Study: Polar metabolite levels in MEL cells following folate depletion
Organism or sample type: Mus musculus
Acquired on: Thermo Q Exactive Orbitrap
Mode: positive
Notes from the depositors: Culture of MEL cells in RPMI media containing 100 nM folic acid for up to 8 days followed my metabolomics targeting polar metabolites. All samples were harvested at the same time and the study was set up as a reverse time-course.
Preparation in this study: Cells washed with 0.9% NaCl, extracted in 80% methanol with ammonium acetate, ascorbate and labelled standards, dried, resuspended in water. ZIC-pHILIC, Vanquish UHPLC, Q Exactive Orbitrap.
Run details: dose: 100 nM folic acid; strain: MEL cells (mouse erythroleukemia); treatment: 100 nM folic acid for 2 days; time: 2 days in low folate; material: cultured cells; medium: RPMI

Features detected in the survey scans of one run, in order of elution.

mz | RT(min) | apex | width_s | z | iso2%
513.977 | 10.40 | 1.2e5 | 10 | - | -
89.107 | 10.40 | 1.1e5 | 18 | - | -
325.112 | 10.40 | 1.1e5 | 14 | - | -
82.014 | 10.40 | 1.0e5 | 21 | - | -
357.194 | 10.40 | 1.0e5 | 11 | - | -
308.109 | 10.40 | 9.0e4 | 9 | - | -
182.165 | 10.40 | 8.8e4 | 9 | - | -
194.066 | 10.40 | 8.6e4 | 9 | - | -
256.175 | 10.40 | 8.4e4 | 11 | - | -
83.060 | 10.40 | 8.1e4 | 9 | - | -
361.135 | 10.40 | 6.9e4 | 32 | - | -
365.113 | 10.42 | 3.1e5 | 14 | 1 | 5
262.103 | 10.44 | 5.7e5 | 26 | 1 | -
139.050 | 10.44 | 1.5e5 | 247 | - | -
209.077 | 10.44 | 1.1e5 | 39 | - | -
199.021 | 10.44 | 9.9e4 | 16 | - | -
276.118 | 10.48 | 6.5e5 | 16 | 1 | -
70.065 | 10.48 | 1.3e5 | 16 | - | -
290.123 | 10.48 | 1.1e5 | 47 | - | -
582.272 | 10.48 | 7.1e4 | 16 | - | -
307.161 | 10.50 | 2.3e5 | 16 | - | -
387.094 | 10.50 | 1.9e5 | 11 | - | -
493.107 | 10.50 | 1.1e5 | 11 | - | -
308.108 | 10.50 | 7.7e4 | 7 | - | -
165.088 | 10.52 | 5.8e5 | 46 | - | -
190.107 | 10.52 | 4.2e5 | 204 | - | -
235.092 | 10.52 | 3.1e5 | 23 | - | -
204.134 | 10.52 | 2.8e5 | 11 | - | -
297.084 | 10.52 | 2.6e5 | 11 | - | -
347.167 | 10.52 | 1.8e5 | 11 | - | -
568.184 | 10.52 | 1.6e5 | 14 | - | -
346.047 | 10.52 | 1.5e5 | 15 | - | -
332.075 | 10.52 | 1.4e5 | 17 | - | -
233.914 | 10.52 | 1.4e5 | 41 | - | -
442.185 | 10.52 | 1.3e5 | 9 | - | -
262.151 | 10.52 | 1.3e5 | 11 | - | -
275.171 | 10.52 | 1.3e5 | 10 | - | -
235.913 | 10.52 | 1.2e5 | 44 | - | -
950.330 | 10.52 | 1.1e5 | 18 | - | -
428.275 | 10.52 | 1.1e5 | 48 | - | -
730.236 | 10.52 | 1.1e5 | 14 | - | -
155.107 | 10.52 | 9.6e4 | 233 | - | -
831.916 | 10.52 | 8.8e4 | 12 | - | -
232.043 | 10.52 | 8.3e4 | 14 | - | -
149.013 | 10.52 | 8.1e4 | 25 | - | -
212.164 | 10.52 | 7.9e4 | 183 | - | -
263.146 | 10.52 | 7.6e4 | 25 | - | -
475.214 | 10.54 | 1.3e5 | 13 | 1 | -
137.046 | 10.55 | 5.5e5 | 14 | - | -
371.036 | 10.55 | 3.3e5 | 11 | - | -
146.165 | 10.55 | 2.2e5 | 14 | - | -
210.061 | 10.55 | 1.9e5 | 34 | - | -
263.013 | 10.55 | 1.7e5 | 10 | - | -
231.026 | 10.55 | 1.4e5 | 18 | - | -
234.077 | 10.55 | 1.4e5 | 25 | - | -
245.038 | 10.55 | 1.2e5 | 14 | - | -
303.177 | 10.55 | 8.5e4 | 10 | - | -
157.080 | 10.55 | 8.5e4 | 16 | - | -
184.084 | 10.55 | 8.4e4 | 16 | - | -
72.081 | 10.55 | 8.1e4 | 25 | - | -
141.139 | 10.55 | 7.7e4 | 25 | - | -
213.048 | 10.55 | 7.3e4 | 9 | - | -
271.027 | 10.57 | 1.2e5 | 10 | - | -
255.008 | 10.57 | 8.8e4 | 13 | - | -
232.140 | 10.59 | 4.7e5 | 12 | - | -
187.071 | 10.59 | 3.4e5 | 14 | - | -
261.155 | 10.59 | 2.2e5 | 9 | - | -
142.026 | 10.59 | 1.8e5 | 14 | - | -
289.161 | 10.59 | 1.8e5 | 9 | - | -
208.044 | 10.59 | 1.4e5 | 12 | - | -
251.034 | 10.59 | 1.2e5 | 9 | - | -
214.032 | 10.59 | 8.7e4 | 12 | - | -
293.084 | 10.59 | 8.0e4 | 9 | - | -
214.082 | 10.59 | 7.4e4 | 16 | - | -
298.079 | 10.59 | 7.2e4 | 16 | - | -
141.041 | 10.63 | 1.0e5 | 18 | - | -
708.254 | 10.63 | 8.6e4 | 21 | - | -
447.208 | 10.63 | 8.4e4 | 9 | - | -
409.111 | 10.65 | 4.1e5 | 17 | 1 | -
461.199 | 10.65 | 1.2e5 | 10 | - | -
261.144 | 10.65 | 8.2e4 | 12 | - | -
319.160 | 10.65 | 6.8e4 | 14 | - | -
186.062 | 10.67 | 3.0e5 | 18 | - | -
213.016 | 10.67 | 2.0e5 | 16 | - | -
706.225 | 10.67 | 1.6e5 | 28 | - | -
504.965 | 10.67 | 1.6e5 | 10 | 1 | -
253.008 | 10.67 | 1.5e5 | 15 | - | -
248.053 | 10.67 | 1.3e5 | 18 | - | -
336.056 | 10.67 | 8.1e4 | 12 | - | -
276.155 | 10.67 | 8.0e4 | 8 | - | -
316.284 | 10.67 | 7.9e4 | 18 | - | -
236.124 | 10.67 | 7.6e4 | 9 | - | -
182.165 | 10.67 | 7.5e4 | 25 | - | -
221.077 | 10.71 | 7.7e5 | 14 | 1 | -
338.076 | 10.71 | 4.2e5 | 12 | 1 | -
329.156 | 10.71 | 8.0e4 | 15 | - | -
278.063 | 10.75 | 4.2e5 | 22 | - | -
386.095 | 10.75 | 3.7e5 | 14 | 1 | -
145.049 | 10.75 | 3.4e5 | 12 | - | -
500.023 | 10.75 | 3.1e5 | 15 | 1 | -
